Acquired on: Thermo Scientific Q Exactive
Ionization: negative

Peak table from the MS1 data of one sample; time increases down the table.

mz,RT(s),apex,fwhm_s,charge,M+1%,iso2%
186.103,231,5.5e5,163,-,-,-
145.048,231,1.8e5,33,-,-,-
182.824,231,1.6e5,24,-,-,-
130.066,232,2.5e5,29,-,-,-
158.125,232,1.2e5,7,-,-,-
140.919,233,1.3e5,31,-,-,-
135.045,233,3.6e5,62,-,-,-
142.917,234,1.2e5,31,-,-,-
157.998,235,1.2e5,6,-,-,-
769.501,237,2.0e5,6,1,50,19
279.614,237,6.3e5,24,2,29,-
269.248,238,1.3e5,15,-,-,-
558.333,239,2.0e5,28,-,-,-
280.622,239,4.1e5,9,2,30,-
393.277,239,1.9e5,21,1,25,35
278.606,240,1.8e5,11,-,-,-
365.246,240,2.4e5,21,1,23,-
122.975,240,1.5e5,41,-,-,-
116.893,240,1.1e5,27,-,-,-
248.080,241,2.8e5,8,2,26,-
530.301,241,1.3e5,26,-,-,-
241.217,241,1.2e5,13,-,-,-
114.895,241,1.1e5,29,-,-,-
83.025,242,4.3e5,42,-,-,-
80.893,242,1.1e5,6,-,-,-
227.201,244,4.0e5,15,1,15,-
447.134,245,3.2e5,9,1,21,-
208.986,245,2.6e5,26,1,8,-
119.976,245,2.2e5,46,-,-,-
221.082,245,1.7e5,10,1,16,-
268.930,247,2.6e5,22,-,-,-
236.105,248,3.1e5,9,1,16,-
270.928,248,2.7e5,21,-,-,-
295.609,249,5.6e5,12,2,30,-
199.170,249,4.8e5,16,1,12,-
221.154,249,2.2e5,10,-,-,-
379.015,249,1.8e5,11,1,12,-
531.299,249,1.6e5,19,1,49,-
128.999,250,1.7e5,56,-,-,-
127.999,250,1.5e5,12,-,-,-
71.013,251,5.2e5,25,-,-,-
159.030,251,4.9e5,15,1,9,-
225.993,251,3.2e5,12,-,-,-
190.014,252,2.6e5,16,-,-,-
130.996,252,1.1e5,52,-,-,-
106.041,253,1.5e5,11,-,-,-
222.023,253,1.2e5,14,-,-,-
264.008,254,3.9e5,22,-,-,-
116.004,254,2.1e5,24,-,-,-
171.139,254,4.5e5,15,1,11,-
172.040,254,2.7e5,11,-,-,-
287.611,254,1.7e5,24,-,-,-
235.181,254,1.3e5,9,1,16,-
400.122,255,1.2e5,5,1,27,27
179.035,256,3.9e5,9,1,16,-
155.107,256,1.8e5,6,1,10,-
118.001,256,1.4e5,22,-,-,-
177.040,256,4.4e5,13,-,-,-
107.050,257,1.4e5,14,-,-,-
417.231,257,2.6e5,7,1,21,-
192.049,258,2.6e5,5,1,9,-
531.272,258,2.0e5,5,1,32,-
167.035,258,1.2e5,9,-,-,-
143.107,258,9.4e5,8,1,9,-
333.091,258,4.3e5,6,1,15,-
148.040,258,3.3e5,19,1,11,-
509.288,258,2.3e5,6,1,45,-
246.991,258,1.5e5,19,-,-,-
233.002,258,1.5e5,11,-,-,-
369.068,258,1.3e5,6,-,-,-
163.076,258,1.2e5,8,-,-,-
422.162,258,8.2e5,4,1,26,4
486.123,258,6.7e5,7,1,29,-
202.090,258,1.6e5,7,-,-,-
554.316,258,1.4e5,7,-,-,-
429.337,258,1.4e5,5,1,33,-
510.252,258,1.1e5,8,-,-,-
507.272,259,5.0e5,6,1,27,-
513.271,259,4.3e5,8,-,-,-
381.191,259,1.6e5,7,-,-,-
498.289,259,1.3e5,6,1,31,-
129.092,259,4.2e5,8,1,8,-
140.976,260,1.8e5,5,-,-,-
142.973,260,1.7e5,4,-,-,-
195.976,260,1.7e5,4,-,-,-
265.075,260,9.5e5,6,1,10,4
267.090,260,6.1e5,9,-,-,-
766.538,260,3.9e5,6,1,49,13
358.296,260,2.6e5,4,1,23,-
255.052,260,2.3e5,4,1,15,-
405.911,260,1.8e5,2,-,-,-
736.491,260,1.7e5,4,1,53,-
193.979,260,1.3e5,4,-,-,-
738.507,260,8.3e5,5,1,50,15
115.076,260,6.8e5,11,1,8,-
72.943,260,5.7e5,11,-,-,-
764.522,260,5.5e5,5,1,44,-
334.252,260,3.7e5,4,1,22,35
790.537,260,1.7e5,5,-,-,-
788.522,260,1.2e5,4,1,54,-
70.946,261,6.8e5,10,-,-,-
215.014,261,2.9e5,10,-,-,-
147.066,261,2.1e5,9,-,-,-
478.121,261,1.5e5,5,1,29,74
888.529,261,1.4e5,4,1,54,37
261.033,261,1.1e5,4,-,-,-
888.574,262,3.0e5,5,-,-,-
183.066,262,2.8e5,9,1,12,-
178.014,262,2.1e5,9,-,-,-
171.102,262,1.4e5,9,-,-,-
217.011,262,1.2e5,9,-,-,-
406.424,262,7.7e5,2,-,-,-
85.029,262,1.5e5,13,-,-,-
868.560,263,4.8e5,6,1,42,39
864.530,263,3.9e5,5,1,60,-
892.605,263,3.7e5,5,1,50,-
885.294,263,1.9e5,5,1,65,-
890.588,263,1.7e5,4,1,51,-
889.577,263,1.7e5,5,-,-,-
426.184,263,1.6e5,5,-,-,-
192.066,263,1.4e5,6,-,-,-
467.156,263,1.3e5,8,-,-,-
714.507,263,1.1e5,9,1,56,-
846.561,263,6.1e5,6,1,39,-
843.535,263,3.5e5,4,-,-,-
976.271,263,1.3e5,4,1,48,69
73.029,264,6.0e5,2,-,-,-
845.566,264,6.7e5,6,-,-,-
870.614,264,1.4e5,7,-,-,-
819.530,264,6.5e5,6,1,21,-
333.110,264,1.2e5,8,-,-,-
135.971,265,2.4e5,2,-,-,-
130.957,265,1.3e5,31,-,-,-
85.999,265,7.2e5,1,-,-,-
365.246,265,5.3e5,10,1,22,-
393.277,265,3.8e5,9,-,-,-
330.155,265,1.1e5,7,-,-,-
92.928,266,6.3e5,2,-,-,-
814.515,266,3.1e5,6,1,71,-
150.056,266,2.2e5,12,-,-,-
842.584,266,4.6e5,7,1,28,-
843.546,266,2.7e5,4,-,-,-
838.559,266,2.4e5,5,1,61,-
192.967,266,1.1e5,14,-,-,-
85.999,266,7.6e5,1,-,-,-
76.970,266,1.9e5,12,-,-,-
844.605,266,1.9e5,8,1,49,-
886.296,266,1.1e5,2,-,-,-
313.099,267,2.6e5,7,-,-,-
243.027,267,1.6e5,12,-,-,-
394.281,267,1.4e5,6,-,-,-
395.273,267,1.3e5,7,-,-,-
315.096,267,1.1e5,6,-,-,-
168.066,267,6.3e5,13,-,-,-
241.030,267,3.8e5,15,-,-,-
96.969,267,3.3e5,16,-,-,-
190.970,267,2.3e5,10,-,-,-
821.566,267,1.2e5,7,-,-,-
245.043,267,1.2e5,11,-,-,-
813.341,267,1.2e5,10,-,-,-
277.122,267,1.2e5,7,-,-,-
146.024,267,6.9e5,2,-,-,-
389.140,267,1.2e5,7,-,-,-
219.175,268,3.0e5,73,-,-,-
152.996,268,1.5e5,13,-,-,-
166.050,268,1.2e5,12,-,-,-
179.038,268,7.0e5,64,-,-,-
243.046,268,2.9e5,13,-,-,-
86.025,268,2.1e5,96,-,-,-
271.041,268,1.2e5,2,-,-,-
379.135,268,4.4e5,14,-,-,-
367.243,268,2.2e5,9,-,-,-
204.043,268,1.7e5,11,-,-,-
101.669,268,1.7e5,13,-,-,-
503.156,268,1.6e5,10,-,-,-
92.928,269,7.1e5,3,-,-,-
795.529,269,2.5e5,8,-,-,-
790.516,269,1.7e5,8,1,46,-
814.558,269,1.2e5,6,-,-,-
121.040,269,4.1e5,16,1,6,-
409.176,269,8.8e5,14,-,-,-
173.004,269,7.5e5,16,-,-,-
126.905,269,5.7e5,3,-,-,-
794.527,270,6.4e5,8,-,-,-
407.425,270,5.0e5,3,-,-,-
402.137,270,3.9e5,19,1,30,37
98.967,270,1.4e5,28,-,-,-
146.024,270,7.9e5,5,-,-,-
175.001,270,3.3e5,15,-,-,-
502.155,270,4.4e5,13,-,-,-
820.562,270,2.2e5,8,-,-,-
118.030,270,2.1e5,9,-,-,-
147.032,270,1.4e5,13,-,-,-
210.931,270,1.3e5,7,-,-,-
443.146,271,6.0e5,21,-,-,-
464.126,271,2.2e5,13,-,-,-
544.201,271,2.2e5,11,1,32,-
404.150,271,2.0e5,10,-,-,-
488.168,271,1.8e5,14,-,-,-
796.539,271,1.3e5,7,-,-,-
445.143,271,2.2e5,19,-,-,-
793.534,272,8.1e5,9,-,-,-
73.029,272,6.5e5,8,-,-,-
367.165,272,5.4e5,17,-,-,-
101.060,272,4.1e5,4,-,-,-
87.045,272,3.6e5,10,-,-,-
330.918,272,2.7e5,15,-,-,-
389.140,272,1.2e5,7,-,-,-
208.934,272,2.8e5,9,-,-,-
106.041,272,1.8e5,2,-,-,-
851.316,272,3.7e5,20,-,-,-
94.980,273,9.4e5,13,-,-,-
146.024,273,6.6e5,26,-,-,-
126.905,273,5.6e5,2,-,-,-
115.040,273,2.3e5,4,-,-,-
258.921,273,1.2e5,9,-,-,-
444.139,273,6.6e5,21,-,-,-
276.978,273,3.0e5,15,-,-,-
312.908,273,2.2e5,12,1,35,-
852.319,273,2.0e5,19,-,-,-
72.943,273,3.0e5,4,-,-,-
407.422,274,1.5e5,5,-,-,-
278.974,274,1.3e5,9,-,-,-
314.905,274,1.1e5,6,-,-,-
94.925,274,7.0e5,3,-,-,-
70.946,274,4.6e5,4,-,-,-
118.030,274,1.8e5,27,-,-,-
89.024,275,5.6e5,50,-,-,-
129.092,275,1.7e5,55,-,-,-
85.999,275,8.2e5,52,-,-,-
141.017,275,6.8e5,53,-,-,-
73.029,276,6.9e5,70,1,6,-
850.320,276,5.1e5,20,-,-,-
398.104,276,1.1e5,19,-,-,-
117.019,276,3.9e5,26,-,-,-
101.061,276,3.8e5,110,-,-,-
885.294,276,2.5e5,15,-,-,-
887.291,276,2.2e5,12,1,51,-
126.905,277,5.3e5,3,-,-,-
71.013,277,3.9e5,4,-,-,-
87.045,277,3.4e5,3,-,-,-
106.041,277,1.4e5,2,-,-,-
135.971,277,2.1e5,86,-,-,-
105.989,278,1.7e5,11,-,-,-
974.273,279,1.4e5,13,1,59,-
977.274,279,1.2e5,13,-,-,-
71.013,280,4.2e5,2,-,-,-
83.025,280,3.3e5,23,-,-,-
105.989,281,1.8e5,5,-,-,-
480.117,281,1.6e5,15,1,33,21
886.296,281,1.6e5,16,-,-,-
401.153,281,3.1e5,19,1,25,-
478.120,281,2.3e5,18,-,-,-
976.270,281,1.7e5,16,-,-,-
126.905,282,5.3e5,155,-,-,-
71.013,282,4.0e5,2,-,-,-
405.898,282,4.5e5,3,-,-,-
406.435,283,4.6e5,2,1,33,-
87.045,283,3.0e5,96,-,-,-
365.178,284,1.1e5,19,-,-,-
173.004,285,3.8e5,3,-,-,-
105.989,285,2.0e5,92,-,-,-
112.985,285,1.2e5,30,-,-,-
71.013,285,4.1e5,29,-,-,-
135.045,285,2.6e5,61,-,-,-
531.123,287,1.9e5,21,-,-,-
533.120,287,1.8e5,24,-,-,-
173.004,289,3.6e5,12,-,-,-
405.913,289,1.6e5,3,1,28,-
406.429,293,1.7e5,6,-,-,-
116.004,314,2.8e5,142,-,-,-
224.007,324,2.1e5,140,-,-,-
222.010,324,1.7e5,141,-,-,-
148.040,325,2.6e5,91,-,-,-
118.001,326,1.9e5,143,-,-,-
144.035,345,1.3e5,146,-,-,-
295.609,351,2.1e5,78,-,-,-
206.040,398,3.5e5,77,-,-,-
151.059,399,1.2e5,71,-,-,-
138.056,403,2.5e5,73,-,-,-
166.051,404,4.3e5,80,-,-,-
122.061,411,1.7e5,77,-,-,-
330.156,418,2.0e5,16,-,-,-
331.149,419,3.3e5,17,1,24,-
221.154,419,1.9e5,17,1,15,-
515.326,419,1.2e5,31,-,-,-
236.105,419,2.9e5,16,-,-,-
553.324,420,1.4e5,28,-,-,-
839.003,422,1.3e5,37,-,-,-
481.322,423,1.3e5,28,-,-,-
783.670,425,1.3e5,15,-,-,-
481.988,425,1.2e5,17,-,-,-
730.002,425,1.1e5,7,1,45,68
784.336,426,1.2e5,16,-,-,-
785.001,429,1.3e5,40,-,-,-
254.623,429,1.1e5,5,-,-,-
518.987,429,1.1e5,26,-,-,-
286.604,430,4.9e5,4,-,-,-
289.617,430,1.6e5,3,-,-,-
592.225,430,1.2e5,4,-,-,-
461.249,430,6.4e5,4,2,61,-
348.177,430,3.5e5,4,2,47,-
294.601,430,2.7e5,5,-,-,-
924.507,430,1.6e5,5,1,69,-
267.090,430,1.4e5,10,-,-,-
327.959,430,1.1e5,3,-,-,-
328.161,430,5.1e5,3,2,45,-
83.025,430,2.8e5,13,-,-,-
241.030,430,2.8e5,7,-,-,-
208.985,430,2.7e5,15,-,-,-
265.075,430,2.1e5,10,-,-,-
356.175,430,1.9e5,4,-,-,-
243.046,430,1.9e5,7,-,-,-
327.154,430,1.7e5,3,-,-,-
242.176,430,1.5e5,5,-,-,-
287.105,430,1.4e5,6,-,-,-
299.076,430,1.3e5,3,-,-,-
303.606,430,1.1e5,3,-,-,-
177.040,430,1.1e5,4,-,-,-
122.976,431,6.0e5,6,-,-,-
117.019,431,4.6e5,3,-,-,-
189.004,431,3.3e5,3,-,-,-
858.520,431,1.9e5,4,-,-,-
270.618,431,1.9e5,4,-,-,-
335.152,431,1.8e5,4,-,-,-
327.181,431,1.6e5,4,-,-,-
363.165,431,1.3e5,3,-,-,-
503.132,431,1.2e5,3,-,-,-
294.619,431,1.2e5,3,-,-,-
210.983,431,1.2e5,4,-,-,-
336.159,431,5.4e5,4,2,45,-
341.170,431,4.4e5,3,2,34,-
923.503,431,3.2e5,5,-,-,-
343.149,431,2.9e5,3,2,45,-
329.170,431,2.6e5,4,2,55,-
526.293,431,2.4e5,3,1,45,82
161.009,431,2.3e5,3,-,-,-
317.160,431,2.2e5,4,-,-,-
297.614,431,2.2e5,2,-,-,-
71.013,431,1.7e5,7,-,-,-
412.217,431,1.5e5,4,-,-,-
226.012,431,1.3e5,6,-,-,-
436.216,431,1.3e5,3,-,-,-
478.227,431,1.3e5,4,-,-,-
337.167,431,1.2e5,4,-,-,-
568.361,431,1.1e5,3,-,-,-
508.340,431,9.2e5,4,-,-,-
885.548,431,8.3e5,5,1,54,19
410.200,431,8.2e5,3,1,25,-
544.317,431,6.1e5,4,1,35,-
604.317,431,4.3e5,3,1,37,37
528.308,431,4.0e5,4,1,27,-
626.346,431,3.2e5,3,1,47,-
406.167,431,3.1e5,4,-,-,-
488.247,431,3.0e5,3,1,40,-
142.998,431,2.9e5,8,-,-,-
834.527,431,2.8e5,4,1,41,-
580.361,431,2.6e5,4,1,35,-
810.528,431,2.6e5,5,1,53,-
314.081,431,2.5e5,4,-,-,-
576.286,431,2.4e5,4,1,34,-
460.216,431,2.2e5,3,-,-,-
572.347,431,2.2e5,4,-,-,-
697.357,431,2.0e5,3,-,-,-
490.264,431,1.9e5,4,-,-,-
462.232,431,1.7e5,4,-,-,-
883.531,431,1.7e5,4,1,51,-
349.167,431,1.4e5,4,-,-,-
506.324,431,1.4e5,3,-,-,-
271.041,431,1.4e5,5,-,-,-
448.216,431,1.3e5,3,-,-,-
263.130,431,1.1e5,3,-,-,-
478.294,432,6.2e5,3,1,31,-
476.278,432,6.2e5,5,1,29,-
433.235,432,5.2e5,4,1,27,-
643.288,432,4.8e5,4,1,41,-
568.267,432,4.7e5,4,-,-,-
857.517,432,3.7e5,4,-,-,-
467.155,432,3.7e5,3,-,-,-
435.251,432,3.4e5,4,-,-,-
597.305,432,2.7e5,4,1,36,-
466.293,432,2.3e5,4,-,-,-
513.920,432,1.9e5,2,-,-,-
446.200,432,1.7e5,3,-,-,-
933.532,432,1.6e5,4,-,-,-
596.290,432,1.6e5,5,-,-,-
398.103,432,1.6e5,5,-,-,-
464.247,432,1.5e5,3,-,-,-
557.920,432,1.5e5,2,-,-,-
325.129,432,1.3e5,4,-,-,-
737.536,432,1.3e5,5,-,-,-
807.501,432,1.2e5,5,-,-,-
438.231,432,1.2e5,2,-,-,-
514.658,432,3.3e5,2,1,33,-
544.267,432,3.3e5,4,-,-,-
645.303,432,1.9e5,4,-,-,-
498.262,432,1.8e5,4,-,-,-
558.755,432,1.7e5,2,-,-,-
144.045,432,1.5e5,5,-,-,-
140.986,432,1.5e5,6,-,-,-
